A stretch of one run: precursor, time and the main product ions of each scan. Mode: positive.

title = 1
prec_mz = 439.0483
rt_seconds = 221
#	m/z	intensidad
1	70.0668	109
2	74.9353	109
3	76.9290	109
4	82.0009	109
5	89.9423	109
6	116.0548	109
7	154.0429	109
8	156.0202	109
9	184.0131	109
10	185.9590	109
11	192.0020	109
12	221.9881	218
13	229.1666	218
14	238.0027	999
15	239.9972	597
16	380.0271	218
17	421.0327	218
18	439.0485	545
END

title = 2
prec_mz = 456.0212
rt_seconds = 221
#	m/z	intensidad
1	79.1037	132
2	92.8768	132
3	120.8358	132
4	133.9560	132
5	184.9503	132
6	237.9919	132
7	238.9555	132
8	239.9558	265
9	243.2215	132
10	256.9687	132
11	285.9745	132
12	299.9930	132
13	302.9211	132
14	315.2721	132
15	337.9805	265
16	365.9814	716
17	439.0515	397
18	456.0210	999
END

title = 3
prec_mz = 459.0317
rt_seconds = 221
#	m/z	intensidad
1	64.0202	81
2	105.9605	81
3	120.0815	81
4	133.9544	81
5	136.0707	81
6	154.0516	81
7	162.9917	81
8	169.9378	81
9	186.8992	81
10	200.0493	161
11	211.9918	81
12	277.9980	161
13	278.9619	242
14	334.0108	242
15	338.9786	161
16	366.0030	161
17	368.9934	501
18	459.0361	999
END

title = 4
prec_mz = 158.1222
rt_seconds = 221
#	m/z	intensidad
1	54.9865	103
2	56.0504	154
3	57.9336	51
4	58.0684	103
5	67.0554	103
6	68.0499	51
7	69.0728	103
8	70.0680	51
9	71.0798	51
10	72.0833	103
11	84.0832	205
12	86.0977	154
13	98.1031	324
14	98.9806	154
15	102.0564	710
16	112.1205	103
17	143.0986	103
18	158.1232	999
END

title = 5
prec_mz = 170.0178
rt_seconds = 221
#	m/z	intensidad
1	56.9663	999
2	59.0611	37
3	100.9958	62
4	110.9761	37
5	158.1196	37
END

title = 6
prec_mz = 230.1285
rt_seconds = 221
#	m/z	intensidad
1	54.9865	128
2	56.9674	626
3	71.9545	43
4	84.9968	43
5	86.1030	43
6	98.0474	43
7	98.9778	999
8	100.9901	636
9	110.9820	43
10	115.9609	43
11	116.9893	85
12	126.0428	85
13	128.9882	213
14	139.9737	43
15	143.0095	43
16	156.0500	43
17	170.0404	43
18	184.1027	85
END

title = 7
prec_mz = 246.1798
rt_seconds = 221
#	m/z	intensidad
1	85.0318	999
END

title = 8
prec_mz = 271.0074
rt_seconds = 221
#	m/z	intensidad
1	85.0305	999
2	100.9915	69
3	128.9898	99
4	152.0746	48
END

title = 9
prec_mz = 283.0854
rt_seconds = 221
#	m/z	intensidad
1	82.0301	44
2	136.0658	999
3	140.0735	45
4	148.0634	40
5	150.0589	48
6	178.0794	31
7	184.0474	43
END

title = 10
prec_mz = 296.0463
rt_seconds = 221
#	m/z	intensidad
1	45.9482	155
2	46.0684	155
3	57.0725	155
4	58.0641	155
5	74.9329	310
6	87.0471	155
7	106.0791	155
8	134.0683	310
9	135.0072	155
10	136.0674	999
11	139.8341	155
12	140.0735	155
13	145.9997	155
14	148.0651	310
15	149.0294	464
16	150.0623	155
17	169.9726	155
18	174.8776	155
END

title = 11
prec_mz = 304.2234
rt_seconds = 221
#	m/z	intensidad
1	60.0829	98
2	85.0305	999
3	103.0412	34
4	125.0995	89
5	144.1040	52
6	145.0520	43
7	304.2262	79
END

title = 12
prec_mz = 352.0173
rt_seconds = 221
#	m/z	intensidad
1	55.0553	82
2	60.0818	82
3	78.9925	82
4	85.0305	677
5	122.0733	164
6	123.0768	246
7	125.1026	164
8	144.1023	82
9	145.0621	82
10	151.9689	82
11	154.0498	164
12	156.0465	164
13	157.0593	164
14	212.1187	448
15	213.1207	999
16	230.1207	246
17	231.1302	475
18	304.2164	246
END

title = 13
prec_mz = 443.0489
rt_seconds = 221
#	m/z	intensidad
1	86.0991	500
2	171.1123	500
3	200.0492	999
4	211.1516	500
5	212.1187	500
6	213.1084	500
7	231.1366	500
8	244.0419	500
9	262.9779	500
10	267.9904	428
11	270.2521	428
12	274.2498	428
13	276.0168	428
14	280.9865	500
15	306.6824	500
16	352.9946	999
17	399.2810	500
18	443.0536	999
END

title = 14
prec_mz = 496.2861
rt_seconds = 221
#	m/z	intensidad
1	83.0874	48
2	88.0425	96
3	95.0852	48
4	106.0545	144
5	121.1063	48
6	135.1183	48
7	137.1433	48
8	155.0177	96
9	173.0166	48
10	184.0817	48
11	226.0879	48
12	237.2314	144
13	237.9658	48
14	242.0481	48
15	311.2648	999
16	324.2688	96
17	340.4135	48
18	391.2426	96
END

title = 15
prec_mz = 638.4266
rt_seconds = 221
#	m/z	intensidad
1	69.0857	182
2	88.0451	182
3	106.0386	182
4	184.0779	999
5	189.1326	182
6	269.2342	182
7	285.1314	182
8	287.2473	182
9	311.2698	726
10	317.0538	182
11	324.2789	182
12	335.0801	182
13	361.2968	726
14	378.3303	182
15	422.8311	182
16	437.0483	182
17	438.0449	363
18	603.3123	363
END

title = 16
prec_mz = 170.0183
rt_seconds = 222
#	m/z	intensidad
1	56.9653	999
2	96.0744	42
3	97.0785	42
4	100.9972	116
END

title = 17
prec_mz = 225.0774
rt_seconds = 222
#	m/z	intensidad
1	56.9685	17
2	67.0543	17
3	82.0671	54
4	83.0004	68
5	86.0026	17
6	94.0643	17
7	96.0841	25
8	101.0099	75
9	101.9514	55
10	109.0804	55
11	111.0117	34
12	112.0238	17
13	124.0297	25
14	132.0112	17
15	153.0519	493
16	179.0710	34
17	180.0785	25
18	225.0768	999
END

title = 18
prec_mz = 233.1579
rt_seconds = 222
#	m/z	intensidad
1	44.0515	107
2	56.0494	54
3	69.0716	107
4	74.0595	107
5	78.9850	54
6	82.9991	54
7	84.0458	54
8	86.0991	999
9	101.0113	54
10	102.0592	107
11	111.0042	54
12	113.0077	54
13	120.0676	161
14	123.0628	54
15	127.0324	107
16	150.0606	54
17	153.0467	107
18	225.0747	470
END

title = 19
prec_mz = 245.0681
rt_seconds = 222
#	m/z	intensidad
1	41.0407	39
2	44.0515	39
3	46.9280	39
4	56.9674	39
5	58.9985	39
6	80.0515	211
7	85.0292	78
8	86.0965	78
9	100.9972	78
10	102.9699	196
11	112.0550	267
12	113.0555	299
13	114.0394	320
14	125.0712	78
15	142.0364	999
16	154.9442	78
17	170.0276	78
18	238.0048	78
END

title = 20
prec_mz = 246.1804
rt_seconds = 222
#	m/z	intensidad
1	85.0318	999
END

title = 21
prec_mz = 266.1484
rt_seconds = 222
#	m/z	intensidad
1	60.0829	37
2	85.0305	999
3	136.0658	34
4	144.1040	33
END

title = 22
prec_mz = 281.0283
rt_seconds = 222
#	m/z	intensidad
1	43.0213	49
2	57.0746	49
3	71.0182	49
4	76.9302	195
5	85.0305	999
6	101.0537	49
7	105.0381	195
8	123.0457	49
9	134.0666	97
10	136.0641	244
11	137.0594	49
12	144.1074	146
13	146.9828	49
14	149.0277	49
15	150.0296	97
16	151.0314	97
17	152.0435	49
18	193.9875	97
END

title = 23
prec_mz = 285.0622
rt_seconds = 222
#	m/z	intensidad
1	54.0071	140
2	83.9789	140
3	98.9750	140
4	102.0124	140
5	134.0585	140
6	136.0690	421
7	137.0676	999
8	138.0748	140
9	148.0411	140
10	149.0723	140
11	152.0746	421
12	184.9561	140
13	197.0590	140
14	227.0949	140
15	241.0914	140
16	242.9629	140
17	267.0916	281
18	268.1054	281
END

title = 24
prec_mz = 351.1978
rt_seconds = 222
#	m/z	intensidad
1	122.0733	214
2	212.1187	999
3	230.1271	263
END

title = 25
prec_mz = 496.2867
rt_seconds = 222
#	m/z	intensidad
1	81.0719	60
2	83.0926	60
3	88.0412	181
4	98.9904	60
5	106.0502	60
6	122.0748	181
7	127.1148	60
8	135.1232	60
9	155.0142	241
10	156.0500	120
11	173.0332	60
12	212.1248	301
13	230.1314	181
14	237.2249	120
15	242.0481	60
16	311.2698	999
17	324.2688	120
18	375.9967	60
END

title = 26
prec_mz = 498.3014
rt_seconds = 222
#	m/z	intensidad
1	88.0412	434
2	106.0516	348
3	123.1205	87
4	132.8781	87
5	155.0142	261
6	169.1016	87
7	173.0296	174
8	237.2271	174
9	239.1553	87
10	253.7325	87
11	256.9754	87
12	257.2548	174
13	260.0643	87
14	299.0250	87
15	311.2698	348
16	313.2814	999
17	348.0034	174
18	393.2578	261
END

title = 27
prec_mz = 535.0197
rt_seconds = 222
#	m/z	intensidad
1	75.0667	104
2	88.0478	104
3	125.8851	104
4	157.0858	104
5	200.0572	104
6	251.1223	104
7	256.1672	104
8	279.8404	104
9	284.1782	104
10	292.0885	104
11	313.2839	311
12	354.9486	208
13	384.9551	705
14	402.9767	311
15	430.1828	208
16	444.9695	311
17	475.0077	999
18	535.0223	519
END

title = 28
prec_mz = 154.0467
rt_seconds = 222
#	m/z	intensidad
1	65.0418	47
2	91.0585	492
3	92.0658	31
4	102.0535	63
5	104.0565	63
6	117.0621	89
7	118.0709	999
8	119.0794	877
9	125.0223	31
10	127.0434	31
11	137.0197	63
12	154.0479	63
END

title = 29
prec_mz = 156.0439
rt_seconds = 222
#	m/z	intensidad
1	41.0415	49
2	56.9663	49
3	68.0487	49
4	70.9601	49
5	82.0517	49
6	83.0643	73
7	91.0559	323
8	92.0671	49
9	93.0474	97
10	102.0449	49
11	110.0747	122
12	117.0575	73
13	118.0678	623
14	119.0763	999
15	156.0446	49
END

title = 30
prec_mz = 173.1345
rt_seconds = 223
#	m/z	intensidad
1	41.0388	63
2	42.0342	381
3	43.0545	63
4	44.0496	297
5	55.0177	42
6	59.0599	83
7	69.0727	221
8	71.0631	83
9	73.0650	209
10	83.0515	42
11	85.0783	42
12	86.0977	999
13	91.0612	42
14	97.0715	42
15	118.0694	42
16	119.0763	63
17	127.1289	204
18	173.1311	42
END

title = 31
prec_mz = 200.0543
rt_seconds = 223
#	m/z	intensidad
1	91.0572	108
2	98.9763	94
3	118.0678	577
4	119.0763	686
5	154.0462	999
END

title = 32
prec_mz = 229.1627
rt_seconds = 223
#	m/z	intensidad
1	70.0679	112
2	86.0977	105
3	91.0572	42
4	98.9749	91
5	102.0975	32
6	116.0728	86
7	118.0678	400
8	119.0778	480
9	137.0181	42
10	141.0130	32
11	154.0462	999
12	183.0990	65
END

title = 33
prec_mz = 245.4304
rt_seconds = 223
#	m/z	intensidad
1	60.0817	46
2	85.0304	999
END

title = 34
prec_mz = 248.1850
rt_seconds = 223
#	m/z	intensidad
1	57.0724	35
2	60.0817	40
3	85.0317	999
4	86.0338	438
5	87.0352	377
END

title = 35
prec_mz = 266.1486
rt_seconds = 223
#	m/z	intensidad
1	85.0317	999
2	105.0351	75
3	134.0372	45
4	136.0640	56
END

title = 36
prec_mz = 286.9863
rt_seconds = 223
#	m/z	intensidad
1	81.0453	116
2	85.0304	999
3	98.9777	58
4	105.0336	116
5	112.9254	116
6	122.0747	116
7	123.0455	58
8	130.0565	58
9	134.0339	116
10	136.0640	58
11	137.0642	116
12	142.8363	58
13	154.9388	380
14	196.9523	232
15	198.9691	232
16	207.0727	116
17	214.9566	677
18	216.9764	116
END

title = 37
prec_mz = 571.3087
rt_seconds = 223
#	m/z	intensidad
1	83.0861	89
2	95.0591	89
3	107.0932	89
4	121.1030	89
5	155.0070	89
6	219.2200	89
7	266.2032	89
8	311.2744	999
9	329.1456	76
10	332.2251	76
11	337.2416	89
12	386.2904	178
13	437.5298	89
14	450.9925	89
15	455.1625	89
16	481.0110	178
17	499.9557	89
18	571.3031	89
END

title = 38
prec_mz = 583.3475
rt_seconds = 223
#	m/z	intensidad
1	71.0868	60
2	83.0886	40
3	85.1056	40
4	97.1033	40
5	98.9889	60
6	109.0289	40
7	123.1266	40
8	127.0434	40
9	155.0105	525
10	225.0218	40
11	267.2774	192
12	311.2595	101
13	317.0759	216
14	341.3187	999
15	411.3189	60
16	421.2947	146
17	429.3404	81
18	565.3428	111
END

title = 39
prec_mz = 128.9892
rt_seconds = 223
#	m/z	intensidad
1	40.9300	171
2	42.0361	171
3	44.0505	171
4	50.9993	171
5	53.0161	171
6	53.9999	171
7	55.0584	200
8	56.0546	200
9	56.9663	999
10	65.0407	171
11	66.0510	171
12	67.0761	171
13	68.0522	400
14	70.0562	171
15	81.0503	200
16	82.0555	400
17	83.0630	400
18	84.0857	599
END

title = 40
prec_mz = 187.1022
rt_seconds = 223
#	m/z	intensidad
1	56.9673	999
2	81.0478	200
3	82.0415	200
4	83.0886	599
5	85.0304	999
6	88.0226	200
7	94.0396	200
8	97.0604	200
9	98.9791	400
10	107.0394	400
11	109.0509	200
12	110.9804	200
13	113.9837	200
14	119.0472	200
15	133.0481	200
16	135.0560	200
17	150.0811	599
18	167.9993	200
END

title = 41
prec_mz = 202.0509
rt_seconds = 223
#	m/z	intensidad
1	91.0572	140
2	117.0591	33
3	118.0694	521
4	119.0763	643
5	156.0428	999
END

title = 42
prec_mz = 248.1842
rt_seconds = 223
#	m/z	intensidad
1	57.0703	46
2	60.0817	147
3	85.0291	999
4	86.0338	540
5	87.0339	684
6	118.0678	52
7	119.0778	146
8	146.1116	34
9	156.0463	122
END

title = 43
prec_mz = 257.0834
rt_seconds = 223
#	m/z	intensidad
1	57.0692	81
2	61.0617	81
3	72.9017	81
4	85.0291	717
5	86.0351	244
6	87.0352	406
7	98.9777	999
8	112.9224	244
9	115.0123	81
10	125.0050	162
11	140.9212	81
12	154.9370	244
13	156.9606	81
14	185.0208	244
15	189.1092	162
16	199.1377	81
17	214.9586	81
18	220.9004	81
END

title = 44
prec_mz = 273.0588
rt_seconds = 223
#	m/z	intensidad
1	46.0664	999
2	75.0301	500
3	98.9791	500
4	128.9897	999
5	130.9861	999
6	134.0583	500
7	152.0779	999
8	157.1191	428
9	162.0688	428
10	162.8551	428
11	170.1612	428
12	174.8235	428
13	176.0893	500
14	196.9503	999
15	208.9740	500
16	219.0827	500
17	221.1511	500
18	257.0495	500
END

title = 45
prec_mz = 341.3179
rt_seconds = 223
#	m/z	intensidad
1	57.0713	999
2	67.0508	333
3	71.0880	666
4	76.9313	666
5	85.1030	333
6	95.0865	666
7	97.0964	333
8	98.9777	666
9	99.1190	666
10	112.0549	666
11	147.0321	666
12	155.8305	333
13	196.9601	333
14	211.9997	333
15	237.9829	333
16	240.0013	999
17	311.0414	666
18	341.3213	999
END

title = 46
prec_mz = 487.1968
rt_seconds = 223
#	m/z	intensidad
1	112.0534	999
2	244.1031	84
END

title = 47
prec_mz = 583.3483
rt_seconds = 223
#	m/z	intensidad
1	57.0692	42
2	71.0856	42
3	81.0719	42
4	95.0892	42
5	97.1075	42
6	98.9861	63
7	109.1140	42
8	112.0534	885
9	123.1188	42
10	137.1316	63
11	155.0157	780
12	244.1009	85
13	267.2797	118
14	317.0709	234
15	341.3161	999
16	421.2831	156
17	429.3287	106
18	565.3362	106
END

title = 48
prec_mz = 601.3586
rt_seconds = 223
#	m/z	intensidad
1	155.0123	99
2	267.2797	41
3	317.0734	41
4	341.3161	999
5	342.3086	41
6	421.2918	106
7	429.3404	41
8	565.3428	52
END

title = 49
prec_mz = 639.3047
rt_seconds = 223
#	m/z	intensidad
1	66.0316	26
2	120.8480	26
3	136.9441	26
4	155.0088	26
5	172.8353	26
6	184.0758	26
7	218.2473	26
8	244.1009	26
9	246.7583	26
10	267.2751	26
11	287.2423	26
12	317.0659	26
13	335.0926	26
14	341.3264	381
15	342.3138	52
16	362.2989	78
17	421.2774	78
18	639.3087	999
END

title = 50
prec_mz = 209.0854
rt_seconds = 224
#	m/z	intensidad
1	55.0136	333
2	57.0756	666
3	69.0611	333
4	81.0947	333
5	82.9799	333
6	85.9752	333
7	88.8991	333
8	89.0873	333
9	98.9778	333
10	109.0011	333
11	109.9157	333
12	110.0660	333
13	123.0846	333
14	130.0390	333
15	145.0503	333
16	154.9477	666
17	193.1487	666
18	194.1617	999
END

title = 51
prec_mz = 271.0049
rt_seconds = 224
#	m/z	intensidad
1	56.9653	123
2	95.0249	42
3	98.9764	46
4	100.9944	431
5	112.0536	999
6	128.9882	650
7	134.0650	80
8	152.0764	283
9	163.0921	54
10	175.0858	36
11	176.1026	80
12	198.9892	43
13	219.0829	46
END

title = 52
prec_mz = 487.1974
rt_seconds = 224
#	m/z	intensidad
1	112.0536	999
2	244.1033	76
END

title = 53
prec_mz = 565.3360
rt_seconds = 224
#	m/z	intensidad
1	58.8927	88
2	77.9430	88
3	98.9890	88
4	112.0536	88
5	134.0357	650
6	155.0107	132
7	180.9641	44
8	238.1067	44
9	242.1574	44
10	248.3107	44
11	248.8514	44
12	266.0819	999
13	341.3164	500
14	384.9579	132
15	444.9725	132
16	474.9954	351
17	535.2693	88
18	565.3367	132
END

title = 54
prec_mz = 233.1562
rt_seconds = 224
#	m/z	intensidad
1	41.0398	95
2	44.0497	95
3	46.0664	47
4	59.0460	47
5	69.0751	190
6	74.0631	95
7	82.0429	47
8	82.9978	47
9	86.0977	999
10	89.9903	47
11	98.0961	47
12	107.0846	47
13	109.0598	95
14	111.0072	47
15	120.0692	95
16	127.0229	142
17	133.0580	95
18	150.0778	190
END

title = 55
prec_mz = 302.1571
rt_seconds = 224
#	m/z	intensidad
1	42.0352	116
2	59.0622	999
3	70.0657	58
4	112.0521	610
END

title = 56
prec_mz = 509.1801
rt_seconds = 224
#	m/z	intensidad
1	134.0373	143
2	266.0842	999
END

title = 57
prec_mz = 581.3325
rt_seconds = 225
#	m/z	intensidad
1	81.0694	54
2	98.9862	54
3	109.0290	54
4	121.1063	54
5	134.0324	109
6	149.1375	54
7	155.0142	709
8	247.2533	109
9	265.2664	359
10	266.0888	622
11	317.0713	180
12	338.2751	54
13	339.3020	999
14	419.2697	136
15	427.3223	136
16	433.9014	54
17	461.9221	54
18	563.3136	136
END

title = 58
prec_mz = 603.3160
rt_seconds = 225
#	m/z	intensidad
1	133.1050	166
2	155.0142	332
3	171.1252	166
4	189.1693	166
5	225.0431	166
6	269.2319	415
7	287.2449	999
8	299.0711	166
9	317.0838	166
10	319.0764	166
11	335.0904	249
12	339.3020	166
13	341.3242	415
14	342.3168	588
15	343.3212	857
16	361.2808	415
17	423.2965	166
18	603.3123	332
END

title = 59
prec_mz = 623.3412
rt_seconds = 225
#	m/z	intensidad
1	185.1205	18
2	191.2102	18
3	195.1814	18
4	197.2168	18
5	203.0580	55
6	265.0239	55
7	283.0327	92
8	289.2731	37
9	341.3164	55
10	341.8723	37
11	343.3316	37
12	357.0433	55
13	363.3084	132
14	364.3110	37
15	381.3020	37
16	443.2754	121
17	605.3437	73
18	623.3417	999
END

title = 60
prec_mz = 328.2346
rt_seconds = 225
#	m/z	intensidad
1	59.0654	85
2	70.0669	999
3	72.0834	255
4	73.0243	85
5	75.0254	85
6	82.0009	85
7	86.0965	170
8	98.9904	85
9	112.0506	85
10	112.9256	170
11	154.9390	170
12	169.1418	255
13	183.1544	255
14	196.9506	170
15	198.9714	255
16	214.9590	709
17	215.1465	255
18	238.0049	170
END

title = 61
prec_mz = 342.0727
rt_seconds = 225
#	m/z	intensidad
1	44.9893	47
2	57.0693	47
3	58.9521	47
4	98.9723	94
5	110.9747	94
6	112.0536	300
7	150.0004	586
8	168.0142	140
9	182.9889	140
10	210.0219	999
11	210.9822	316
12	214.9631	94
13	222.0217	140
14	224.0429	94
15	228.0426	94
16	228.9944	140
17	229.1603	94
18	240.9933	234
END

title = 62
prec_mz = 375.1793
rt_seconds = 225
#	m/z	intensidad
1	46.9887	174
2	65.8833	174
3	98.9709	174
4	130.0551	174
5	141.8422	174
6	150.0606	348
7	167.0083	174
8	181.1003	174
9	182.9832	174
10	184.9580	174
11	210.0320	348
12	226.1197	348
13	228.1212	348
14	256.9665	522
15	340.1440	348
16	357.1736	979
17	358.1544	522
18	375.1825	999
END

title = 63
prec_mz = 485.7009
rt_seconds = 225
#	m/z	intensidad
1	69.9681	333
2	71.8866	333
3	112.0581	333
4	113.0466	333
5	138.8487	333
6	228.1700	333
7	242.0547	333
8	244.0925	333
9	246.7454	333
10	257.1197	333
11	312.9458	333
12	324.2082	333
13	327.0536	333
14	330.9665	333
15	334.7150	333
16	353.9750	333
17	354.9381	333
18	384.9635	999
END

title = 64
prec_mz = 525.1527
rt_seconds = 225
#	m/z	intensidad
1	65.0442	70
2	88.0399	210
3	106.0545	70
4	150.0038	70
5	167.8412	70
6	244.0968	70
7	248.2378	70
8	253.8334	70
9	264.0845	70
10	266.0706	70
11	266.2632	70
12	282.0572	999
13	296.8201	70
14	339.2996	140
15	340.3047	506
16	344.8412	70
17	375.0001	140
18	420.2748	140
END

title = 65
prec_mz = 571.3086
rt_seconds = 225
#	m/z	intensidad
1	44.9968	63
2	56.8943	63
3	70.0704	63
4	109.1068	63
5	112.0491	63
6	134.1660	63
7	166.1322	63
8	183.1544	125
9	196.9368	63
10	211.1476	63
11	220.0722	63
12	239.2489	63
13	282.0619	188
14	308.1166	63
15	311.2749	999
16	312.2625	63
17	327.2442	63
18	328.2365	250
END

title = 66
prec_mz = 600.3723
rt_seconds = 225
#	m/z	intensidad
1	155.0142	407
2	267.2801	107
3	317.0714	136
4	339.2996	107
5	340.3021	277
6	341.3166	999
7	421.2896	248
8	428.3166	45
9	429.3294	120
10	565.3470	288
11	583.3488	75
END

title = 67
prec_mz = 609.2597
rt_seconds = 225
#	m/z	intensidad
1	65.9312	142
2	79.0675	142
3	112.0521	356
4	191.1286	71
5	197.1360	71
6	244.1034	142
7	300.2025	284
8	339.3047	142
9	341.3218	356
10	366.0945	142
11	399.2727	142
12	421.2838	213
13	429.1954	284
14	429.3439	142
15	459.0212	142
16	465.2023	142
17	565.3637	142
18	609.2610	999
END

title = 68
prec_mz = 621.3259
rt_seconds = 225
#	m/z	intensidad
1	112.0491	155
2	141.8606	78
3	157.1017	78
4	188.8197	78
5	199.1499	78
6	269.2412	155
7	283.0210	155
8	339.3047	155
9	342.3221	233
10	343.3239	155
11	361.2917	389
12	429.0004	155
13	441.2718	155
14	501.0537	155
15	568.3316	155
16	603.3091	155
17	609.2610	155
18	621.3331	999
END

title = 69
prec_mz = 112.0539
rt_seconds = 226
#	m/z	intensidad
1	40.0198	40
2	42.0361	101
3	43.0306	54
4	52.0201	147
5	67.0313	266
6	68.0140	232
7	69.0471	206
8	94.0411	192
9	95.0277	999
10	112.0536	260
END

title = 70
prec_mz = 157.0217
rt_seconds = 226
#	m/z	intensidad
1	44.0357	58
2	52.0069	58
3	54.9876	343
4	56.0504	58
5	56.9653	116
6	67.0336	58
7	68.0152	116
8	69.0471	58
9	71.9534	174
10	74.9353	116
11	84.0678	58
12	94.0398	58
13	95.0249	232
14	98.9779	999
15	105.0424	58
16	111.0650	58
17	112.0506	58
18	112.9226	116
END

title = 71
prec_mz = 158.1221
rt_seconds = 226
#	m/z	intensidad
1	41.0398	80
2	44.0506	80
3	46.0655	80
4	56.0494	120
5	57.0343	80
6	57.9357	80
7	58.0663	742
8	67.0555	80
9	69.0740	80
10	70.0669	120
11	71.0763	80
12	72.0858	80
13	84.0832	160
14	86.0978	200
15	98.0962	262
16	102.0564	789
17	112.1146	120
18	158.1232	999
END

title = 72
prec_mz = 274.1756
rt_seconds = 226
#	m/z	intensidad
1	43.0582	82
2	56.9473	82
3	59.9381	82
4	60.0818	164
5	71.0502	329
6	72.0810	164
7	85.0292	999
8	98.9807	82
9	102.0635	82
10	112.0491	82
11	114.0815	82
12	116.9696	82
13	125.9750	82
14	127.0056	82
15	131.0780	82
16	158.1232	164
17	162.1120	164
18	274.1778	164
END

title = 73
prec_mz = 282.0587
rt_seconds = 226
#	m/z	intensidad
1	80.9784	95
2	85.0305	190
3	98.9765	190
4	122.9771	95
5	123.0816	95
6	127.0895	95
7	136.0691	190
8	137.0627	95
9	139.1171	95
10	148.0651	95
11	150.0021	190
12	150.9727	999
13	152.0591	95
14	154.0464	95
15	168.9828	285
16	170.9249	95
17	177.0850	190
18	240.9955	190
END

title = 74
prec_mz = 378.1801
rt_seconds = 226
#	m/z	intensidad
1	54.9667	333
2	70.0680	333
3	91.0413	333
4	120.0846	999
5	130.0471	333
6	135.0464	333
7	153.1042	333
8	170.9690	333
9	198.0942	333
10	224.0429	666
11	227.9365	333
12	229.1071	666
13	231.1196	333
14	246.0461	333
15	246.1519	333
16	249.1265	999
17	256.0167	333
18	256.9755	333
END

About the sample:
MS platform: ABI Sciex 6600 TripleTOF
Sample: run type: pooled QC; material: Breast cancer cells; treatment: quality control; chromatography: Reversed phase; ACQUITY UPLC BEH Amide (100 x 2.1mm,1.7um); sample source: MCF-7 cell
Dataset: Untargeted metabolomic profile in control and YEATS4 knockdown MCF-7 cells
